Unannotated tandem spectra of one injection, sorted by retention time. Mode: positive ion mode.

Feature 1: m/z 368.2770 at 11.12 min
mz <- c(109.101, 119.096, 121.153, 123.086, 133.099, 135.136, 137.105, 144.179, 147.111, 151.080, 157.035, 161.112, 163.112, 165.145, 189.165, 207.138, 309.274)
intensity <- c(58, 66, 41, 102, 171, 30, 39, 43, 110, 32, 123, 54, 50, 56, 999, 378, 181)

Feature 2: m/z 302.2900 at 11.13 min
mz <- c(103.097, 104.074, 131.112, 132.094, 150.086, 158.112, 173.107, 176.114, 183.159, 201.111, 202.122, 207.149, 225.170, 246.278, 285.192)
intensity <- c(56, 142, 108, 447, 35, 66, 65, 49, 110, 494, 203, 58, 32, 95, 999)

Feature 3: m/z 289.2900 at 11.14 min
mz <- c(85.104, 89.094, 107.111, 271.338)
intensity <- c(32, 76, 186, 999)

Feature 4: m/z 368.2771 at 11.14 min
mz <- c(109.095, 119.099, 121.153, 123.097, 133.117, 137.130, 144.089, 147.110, 149.169, 151.105, 157.024, 161.095, 163.159, 165.123, 189.139, 207.122, 309.283)
intensity <- c(59, 98, 47, 87, 147, 35, 36, 125, 40, 43, 117, 59, 71, 50, 999, 404, 194)

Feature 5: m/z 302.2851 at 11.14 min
mz <- c(103.062, 104.091, 131.106, 132.100, 150.126, 158.124, 173.137, 176.121, 183.131, 201.125, 202.149, 207.106, 225.245, 228.250, 246.220, 285.241)
intensity <- c(65, 159, 107, 483, 37, 74, 77, 38, 113, 532, 241, 52, 36, 49, 94, 999)

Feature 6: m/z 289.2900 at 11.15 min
mz <- c(88.104, 89.108, 106.121, 107.102, 271.322)
intensity <- c(371, 32, 999, 94, 415)

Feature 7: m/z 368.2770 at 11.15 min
mz <- c(109.059, 119.076, 121.096, 123.110, 133.085, 137.121, 144.091, 147.089, 151.075, 157.023, 161.112, 163.079, 165.139, 189.119, 207.138, 253.190, 309.259)
intensity <- c(52, 67, 51, 101, 154, 36, 48, 114, 33, 93, 57, 54, 64, 999, 364, 32, 201)

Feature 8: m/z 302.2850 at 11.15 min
mz <- c(103.078, 104.104, 131.124, 132.105, 150.119, 158.174, 173.160, 176.137, 183.173, 201.172, 202.135, 207.165, 246.265, 284.245, 285.269)
intensity <- c(65, 173, 130, 488, 44, 70, 66, 61, 114, 593, 237, 48, 104, 81, 999)

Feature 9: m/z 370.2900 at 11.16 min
mz <- c(121.137, 135.124, 144.092, 149.151, 157.049, 189.187, 190.179, 191.172, 208.205, 209.194, 227.163, 241.164, 255.211, 269.303, 311.324)
intensity <- c(66, 93, 35, 37, 81, 42, 66, 373, 36, 401, 67, 58, 68, 40, 999)

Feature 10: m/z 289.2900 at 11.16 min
mz <- c(88.116, 102.136, 106.146, 107.131, 244.305)
intensity <- c(394, 202, 999, 69, 128)

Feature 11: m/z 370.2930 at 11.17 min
mz <- c(121.146, 135.166, 144.103, 157.128, 189.144, 190.191, 191.157, 208.194, 209.168, 227.201, 241.165, 255.202, 269.250, 311.280)
intensity <- c(70, 78, 36, 66, 34, 72, 355, 34, 451, 65, 60, 58, 34, 999)

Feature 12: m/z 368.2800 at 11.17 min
mz <- c(109.121, 119.112, 121.128, 123.125, 133.112, 137.084, 144.185, 147.152, 151.121, 157.032, 161.124, 163.166, 165.156, 189.146, 207.160, 239.174, 241.278, 309.263)
intensity <- c(60, 81, 43, 106, 172, 30, 40, 140, 39, 127, 60, 77, 69, 999, 432, 33, 36, 188)

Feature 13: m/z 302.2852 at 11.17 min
mz <- c(104.109, 131.144, 132.128, 150.143, 155.174, 158.192, 173.174, 176.215, 183.164, 201.185, 202.189, 207.185, 220.271, 225.213, 228.255, 246.306, 285.303)
intensity <- c(189, 114, 524, 45, 34, 88, 76, 52, 141, 632, 286, 50, 33, 39, 44, 111, 999)

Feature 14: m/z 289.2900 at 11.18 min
mz <- c(107.142, 119.132, 189.209, 257.209)
intensity <- c(999, 34, 33, 76)

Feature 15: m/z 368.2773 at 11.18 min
mz <- c(109.097, 119.128, 121.116, 123.125, 133.125, 135.126, 137.112, 144.100, 147.119, 151.126, 157.027, 161.115, 163.153, 165.150, 189.131, 207.169, 253.185, 309.248)
intensity <- c(71, 75, 41, 106, 166, 35, 37, 37, 123, 34, 109, 57, 79, 55, 999, 384, 41, 154)

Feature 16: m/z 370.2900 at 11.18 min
mz <- c(121.149, 135.140, 144.166, 149.131, 157.045, 189.200, 190.187, 191.206, 209.202, 227.173, 241.280, 255.236, 269.273, 311.329)
intensity <- c(65, 93, 32, 34, 83, 42, 69, 383, 454, 70, 67, 78, 42, 999)

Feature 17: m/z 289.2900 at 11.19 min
mz <- c(88.102, 89.105, 102.115, 106.125, 107.121, 244.285)
intensity <- c(404, 49, 165, 999, 105, 112)

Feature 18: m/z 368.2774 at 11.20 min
mz <- c(121.146, 123.166, 133.163, 137.146, 144.164, 147.141, 157.066, 161.149, 163.170, 165.206, 189.166, 207.208, 253.157, 309.314)
intensity <- c(48, 128, 176, 36, 47, 135, 112, 77, 61, 68, 999, 388, 40, 192)

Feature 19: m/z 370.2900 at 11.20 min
mz <- c(135.171, 144.121, 149.120, 157.097, 189.160, 190.181, 191.175, 208.236, 209.245, 227.194, 241.216, 255.227, 269.215, 311.328)
intensity <- c(91, 38, 35, 73, 31, 84, 379, 33, 393, 73, 58, 71, 32, 999)

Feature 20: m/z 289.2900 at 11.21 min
mz <- c(88.098, 106.115, 107.086, 244.283, 270.336, 271.338)
intensity <- c(227, 561, 70, 69, 999, 352)

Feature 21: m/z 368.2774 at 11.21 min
mz <- c(109.138, 119.129, 121.133, 123.155, 133.114, 137.074, 144.123, 147.123, 151.124, 157.067, 163.176, 165.159, 189.174, 207.197, 239.256, 309.313)
intensity <- c(66, 77, 46, 112, 155, 38, 51, 118, 39, 108, 76, 71, 999, 415, 31, 201)

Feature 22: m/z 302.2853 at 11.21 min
mz <- c(103.141, 104.115, 131.137, 132.109, 150.151, 158.144, 159.203, 173.179, 176.156, 183.215, 201.193, 202.186, 207.185, 220.236, 225.239, 246.292, 285.303)
intensity <- c(93, 234, 177, 668, 52, 98, 34, 97, 84, 179, 811, 332, 51, 36, 31, 135, 999)

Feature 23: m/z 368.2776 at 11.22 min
mz <- c(109.130, 119.114, 121.127, 123.137, 133.128, 135.161, 137.122, 144.123, 147.130, 151.126, 157.037, 161.127, 163.202, 165.161, 189.126, 207.195, 253.199, 309.278)
intensity <- c(54, 74, 58, 114, 175, 31, 43, 40, 127, 44, 110, 65, 71, 55, 999, 390, 30, 173)

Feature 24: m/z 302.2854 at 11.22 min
mz <- c(103.107, 104.128, 115.124, 131.117, 132.083, 141.182, 150.191, 155.143, 158.195, 159.143, 173.154, 176.199, 183.167, 201.181, 202.182, 219.203, 246.291, 285.255)
intensity <- c(84, 271, 36, 178, 732, 37, 68, 43, 98, 33, 127, 84, 171, 881, 367, 38, 146, 999)

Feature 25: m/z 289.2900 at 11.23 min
mz <- c(103.061, 104.076, 144.188, 147.155, 148.136, 173.162, 185.161, 191.229, 191.994, 201.202, 221.048, 225.163, 231.265, 233.245, 247.265, 254.319, 257.113, 259.280, 261.282, 274.183)
intensity <- c(999, 373, 82, 125, 87, 238, 165, 100, 87, 288, 82, 95, 96, 90, 188, 75, 563, 197, 368, 241)

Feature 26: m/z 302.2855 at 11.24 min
mz <- c(103.142, 104.094, 115.152, 131.128, 132.126, 141.171, 150.119, 158.153, 173.144, 183.173, 201.173, 202.175, 207.183, 219.157, 220.198, 225.191, 228.250, 246.262, 285.296)
intensity <- c(103, 282, 34, 219, 851, 39, 74, 114, 124, 195, 948, 429, 62, 42, 40, 32, 89, 168, 999)

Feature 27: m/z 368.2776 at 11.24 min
mz <- c(119.106, 121.108, 133.137, 137.144, 144.133, 147.160, 149.147, 151.141, 157.063, 161.122, 163.153, 165.164, 189.155, 207.152, 239.140, 253.191, 309.284)
intensity <- c(82, 42, 177, 33, 43, 130, 37, 41, 112, 65, 67, 63, 999, 389, 31, 31, 214)

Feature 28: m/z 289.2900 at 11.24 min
mz <- c(88.107, 102.111, 106.119, 107.086, 270.333, 271.321)
intensity <- c(202, 110, 495, 30, 999, 154)

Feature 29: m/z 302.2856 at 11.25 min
mz <- c(90.112, 103.144, 104.073, 115.089, 131.085, 132.066, 141.112, 150.113, 155.084, 158.128, 159.115, 173.131, 176.143, 183.116, 201.130, 202.144, 207.106, 219.131, 220.231, 228.225, 246.262, 285.237)
intensity <- c(43, 129, 322, 41, 204, 938, 36, 81, 60, 126, 39, 134, 98, 230, 996, 482, 72, 45, 60, 104, 156, 999)

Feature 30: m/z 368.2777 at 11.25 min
mz <- c(109.115, 119.113, 121.121, 123.148, 133.121, 144.080, 147.106, 151.117, 157.063, 161.142, 163.148, 165.163, 189.132, 207.130, 253.209, 309.313)
intensity <- c(52, 73, 50, 107, 159, 41, 99, 30, 102, 57, 69, 50, 999, 400, 34, 163)

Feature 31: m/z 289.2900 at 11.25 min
mz <- c(89.092, 118.119, 176.216, 206.243, 225.167, 231.177, 232.274, 245.310, 247.253, 257.234, 260.210, 261.307, 262.759, 272.174, 277.342)
intensity <- c(999, 87, 30, 39, 63, 50, 32, 772, 141, 119, 32, 109, 35, 199, 36)

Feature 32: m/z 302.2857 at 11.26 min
mz <- c(90.089, 103.108, 104.096, 115.138, 131.114, 132.109, 141.114, 150.031, 155.116, 158.165, 159.139, 173.136, 176.182, 183.136, 201.179, 202.127, 207.204, 220.203, 228.270, 246.265, 258.205, 285.275)
intensity <- c(38, 116, 314, 35, 180, 879, 33, 83, 47, 125, 41, 136, 87, 225, 999, 451, 53, 43, 125, 164, 32, 838)

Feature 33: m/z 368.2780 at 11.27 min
mz <- c(119.135, 123.140, 133.133, 137.155, 144.126, 147.146, 151.170, 157.079, 161.157, 163.166, 165.172, 189.175, 207.173, 253.164, 309.324)
intensity <- c(66, 111, 164, 39, 41, 110, 33, 99, 71, 60, 68, 999, 378, 33, 180)

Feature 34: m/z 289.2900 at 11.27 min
mz <- c(86.117, 89.119, 107.125, 188.185, 225.106, 243.301, 257.124, 259.189, 261.253, 275.038)
intensity <- c(120, 350, 999, 36, 65, 61, 118, 40, 46, 67)

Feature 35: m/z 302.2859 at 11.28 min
mz <- c(90.063, 103.109, 104.075, 131.098, 132.117, 141.121, 150.117, 155.162, 158.162, 170.178, 173.150, 176.135, 183.141, 201.151, 202.158, 207.241, 219.158, 220.208, 228.248, 246.282, 285.254)
intensity <- c(40, 120, 311, 202, 883, 45, 84, 65, 141, 32, 144, 92, 251, 999, 436, 42, 44, 53, 95, 196, 698)

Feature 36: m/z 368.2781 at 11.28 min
mz <- c(109.141, 121.151, 123.110, 133.140, 137.104, 144.107, 147.132, 151.090, 157.046, 161.130, 163.162, 189.135, 207.150, 253.197, 309.271)
intensity <- c(64, 44, 113, 150, 39, 43, 124, 39, 128, 68, 70, 999, 412, 30, 182)

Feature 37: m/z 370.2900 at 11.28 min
mz <- c(121.139, 135.111, 157.053, 189.168, 190.180, 191.178, 208.243, 209.217, 227.153, 241.167, 255.197, 269.241, 311.322)
intensity <- c(63, 88, 72, 53, 63, 351, 36, 401, 56, 66, 68, 36, 999)

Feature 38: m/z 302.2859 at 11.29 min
mz <- c(90.111, 103.076, 104.083, 115.067, 131.079, 132.082, 141.097, 150.097, 155.187, 158.134, 173.106, 176.118, 183.116, 201.125, 202.124, 207.165, 219.116, 220.131, 246.243, 285.230)
intensity <- c(36, 122, 304, 37, 192, 883, 39, 75, 53, 139, 121, 84, 213, 999, 413, 53, 41, 43, 146, 608)

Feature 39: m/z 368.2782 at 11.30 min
mz <- c(121.129, 123.138, 133.126, 137.085, 144.192, 147.110, 151.133, 157.054, 161.147, 163.169, 165.173, 189.162, 207.178, 309.327)
intensity <- c(40, 117, 168, 43, 48, 110, 38, 105, 65, 75, 68, 999, 421, 166)

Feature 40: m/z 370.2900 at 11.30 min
mz <- c(109.136, 121.139, 135.159, 149.151, 157.057, 189.176, 190.177, 191.187, 208.210, 209.208, 227.210, 241.181, 255.261, 269.262, 310.363, 311.297, 311.898)
intensity <- c(30, 75, 96, 41, 67, 45, 80, 369, 40, 427, 61, 71, 78, 39, 39, 999, 41)

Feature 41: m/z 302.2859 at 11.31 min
mz <- c(90.060, 103.107, 104.109, 115.096, 131.164, 132.122, 141.118, 150.132, 155.143, 158.173, 173.125, 176.155, 183.137, 201.172, 202.146, 207.179, 220.220, 228.271, 246.275, 258.212, 284.356, 285.253)
intensity <- c(47, 108, 314, 38, 210, 850, 38, 84, 48, 138, 125, 80, 224, 999, 421, 36, 54, 87, 164, 35, 89, 555)

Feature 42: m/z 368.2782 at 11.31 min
mz <- c(109.150, 119.105, 123.155, 133.144, 137.129, 144.132, 147.166, 151.124, 157.070, 161.157, 163.183, 165.172, 189.171, 207.185, 239.252, 309.331, 336.313, 350.354)
intensity <- c(69, 84, 115, 165, 34, 38, 124, 40, 99, 59, 62, 69, 999, 406, 34, 187, 31, 42)

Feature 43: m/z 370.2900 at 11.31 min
mz <- c(121.133, 135.128, 144.106, 149.114, 157.049, 189.157, 190.154, 191.150, 208.156, 209.190, 227.187, 241.180, 255.182, 269.217, 311.275, 311.908)
intensity <- c(72, 111, 40, 51, 85, 51, 78, 414, 33, 456, 73, 68, 68, 37, 999, 34)

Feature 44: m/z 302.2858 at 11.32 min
mz <- c(104.116, 115.107, 131.139, 132.116, 141.153, 150.102, 155.130, 158.160, 159.150, 173.138, 176.161, 183.181, 201.150, 202.149, 207.143, 219.182, 220.196, 228.252, 246.302, 284.333, 285.252)
intensity <- c(322, 31, 191, 928, 44, 80, 56, 132, 42, 126, 100, 245, 999, 434, 33, 42, 33, 110, 167, 90, 513)

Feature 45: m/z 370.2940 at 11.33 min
mz <- c(121.148, 135.176, 144.102, 149.183, 157.086, 189.190, 190.174, 191.174, 209.208, 227.197, 241.172, 255.223, 269.250, 311.325)
intensity <- c(66, 99, 32, 33, 84, 44, 46, 350, 406, 64, 62, 65, 32, 999)

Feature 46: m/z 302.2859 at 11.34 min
mz <- c(90.115, 103.095, 104.102, 115.116, 129.151, 131.122, 132.118, 141.109, 150.096, 155.136, 158.161, 173.113, 176.140, 183.139, 201.164, 202.157, 219.167, 220.182, 228.206, 246.280, 284.333, 285.257)
intensity <- c(48, 118, 326, 35, 32, 221, 953, 37, 69, 61, 128, 133, 95, 214, 999, 400, 37, 41, 89, 158, 86, 394)

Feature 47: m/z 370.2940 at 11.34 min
mz <- c(109.135, 121.133, 135.132, 144.125, 149.154, 157.055, 190.180, 191.166, 209.198, 227.141, 241.170, 255.209, 269.260, 311.260, 311.872)
intensity <- c(33, 73, 91, 38, 36, 66, 39, 409, 445, 72, 75, 80, 35, 999, 42)

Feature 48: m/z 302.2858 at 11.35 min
mz <- c(90.102, 103.076, 104.089, 115.078, 131.105, 132.073, 150.094, 155.151, 158.157, 159.110, 173.118, 176.126, 183.115, 201.160, 202.162, 219.186, 220.191, 228.235, 246.272, 258.233, 284.322, 285.241)
intensity <- c(43, 124, 345, 48, 262, 999, 72, 39, 139, 35, 112, 106, 239, 939, 413, 41, 42, 82, 154, 36, 92, 319)

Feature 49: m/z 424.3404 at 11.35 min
mz <- c(133.101, 147.133, 149.096, 157.021, 161.127, 163.115, 165.127, 175.104, 179.126, 189.118, 193.186, 207.162, 241.173, 245.236, 255.185, 263.267, 269.247, 281.216, 283.188, 295.255, 309.245, 365.319)
intensity <- c(197, 279, 179, 193, 295, 193, 254, 351, 253, 305, 181, 147, 164, 999, 258, 583, 217, 146, 214, 171, 187, 308)

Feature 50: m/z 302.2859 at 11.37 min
mz <- c(103.113, 104.105, 131.115, 132.105, 141.119, 150.108, 155.114, 158.161, 170.178, 173.145, 176.138, 183.163, 201.141, 202.143, 220.177, 228.224, 246.241, 284.358, 285.239)
intensity <- c(153, 336, 268, 999, 33, 75, 57, 169, 30, 110, 102, 192, 865, 424, 43, 73, 131, 85, 243)

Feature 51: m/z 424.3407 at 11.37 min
mz <- c(133.127, 144.124, 147.150, 149.172, 157.074, 161.180, 163.182, 165.193, 175.175, 179.191, 189.203, 193.145, 207.186, 241.212, 255.232, 263.302, 269.255, 281.253, 283.275, 295.283, 365.376, 406.402)
intensity <- c(284, 246, 402, 334, 328, 540, 335, 373, 570, 439, 485, 268, 227, 216, 291, 999, 351, 257, 325, 256, 497, 190)

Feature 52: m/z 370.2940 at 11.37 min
mz <- c(121.131, 135.142, 144.116, 149.180, 157.078, 191.194, 209.218, 227.206, 241.211, 255.236, 269.212, 311.327, 312.006)
intensity <- c(65, 102, 32, 42, 74, 358, 445, 68, 53, 74, 41, 999, 32)

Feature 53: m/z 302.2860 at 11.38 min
mz <- c(90.110, 103.139, 104.131, 115.111, 131.137, 132.118, 141.165, 150.131, 155.146, 158.142, 173.129, 176.163, 183.181, 201.156, 202.170, 219.129, 228.239, 246.304, 258.311, 285.246)
intensity <- c(32, 150, 329, 30, 260, 999, 31, 87, 40, 149, 93, 120, 178, 821, 333, 31, 71, 158, 34, 148)

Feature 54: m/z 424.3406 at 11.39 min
mz <- c(133.106, 144.132, 147.135, 149.138, 157.076, 161.123, 163.192, 165.159, 175.150, 179.198, 189.168, 193.110, 207.172, 241.213, 245.278, 255.249, 263.307, 269.220, 281.253, 283.271, 295.310, 365.364)
intensity <- c(151, 157, 213, 174, 199, 272, 196, 235, 323, 301, 338, 174, 152, 145, 999, 148, 677, 224, 183, 224, 185, 371)

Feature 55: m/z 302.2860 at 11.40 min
mz <- c(103.120, 104.100, 131.128, 132.095, 150.108, 155.124, 158.154, 173.158, 176.164, 183.155, 201.175, 202.165, 219.251, 220.186, 228.233, 246.299, 258.215, 285.271)
intensity <- c(137, 350, 243, 999, 73, 38, 142, 94, 133, 160, 776, 327, 37, 39, 105, 146, 37, 82)

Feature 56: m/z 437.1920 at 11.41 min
mz <- c(243.184, 303.258, 304.232, 377.330, 405.098, 407.354, 419.331)
intensity <- c(32, 999, 32, 73, 48, 108, 105)

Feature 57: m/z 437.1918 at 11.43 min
mz <- c(303.239, 377.327, 378.375, 391.304, 405.283, 407.289, 419.315)
intensity <- c(999, 51, 34, 31, 44, 110, 125)

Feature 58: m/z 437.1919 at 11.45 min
mz <- c(303.208, 377.289, 405.165, 407.265, 419.350)
intensity <- c(999, 52, 66, 76, 104)

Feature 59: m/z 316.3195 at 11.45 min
mz <- c(106.085, 146.131, 215.269, 271.223)
intensity <- c(999, 49, 32, 32)

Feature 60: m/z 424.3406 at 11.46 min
mz <- c(133.140, 144.172, 147.147, 149.168, 157.096, 161.186, 163.179, 165.168, 167.192, 175.189, 179.189, 189.229, 193.156, 207.232, 245.310, 255.255, 269.255, 281.295, 283.291, 295.342, 309.311, 365.382)
intensity <- c(192, 145, 243, 198, 191, 321, 168, 260, 149, 395, 280, 337, 160, 139, 999, 192, 223, 144, 174, 144, 136, 430)

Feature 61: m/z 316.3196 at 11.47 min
mz <- c(102.124, 106.142, 215.272, 216.265, 257.284, 271.304, 284.298)
intensity <- c(217, 999, 53, 37, 34, 58, 33)

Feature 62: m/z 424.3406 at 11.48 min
mz <- c(133.131, 144.137, 147.131, 149.164, 151.158, 157.087, 161.166, 163.171, 165.193, 175.188, 189.139, 193.145, 241.165, 245.305, 255.223, 263.324, 269.256, 281.323, 283.294, 295.271, 309.306, 365.358)
intensity <- c(206, 191, 312, 169, 157, 192, 330, 204, 274, 379, 374, 204, 156, 999, 196, 734, 210, 178, 200, 202, 163, 379)

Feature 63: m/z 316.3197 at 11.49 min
mz <- c(102.123, 106.088, 146.105, 158.102, 215.170, 228.222, 254.284, 257.260, 270.239, 271.122, 273.285, 284.232, 285.250, 286.177, 288.151, 299.314)
intensity <- c(283, 999, 98, 61, 87, 68, 69, 36, 46, 70, 32, 55, 39, 31, 32, 274)

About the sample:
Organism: Homo sapiens
Acquired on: LTQ Orbitrap Velos (Thermo Scientific)
Study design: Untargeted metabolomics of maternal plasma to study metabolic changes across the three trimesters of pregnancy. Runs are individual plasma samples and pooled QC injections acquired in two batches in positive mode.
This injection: material: maternal plasma
Project: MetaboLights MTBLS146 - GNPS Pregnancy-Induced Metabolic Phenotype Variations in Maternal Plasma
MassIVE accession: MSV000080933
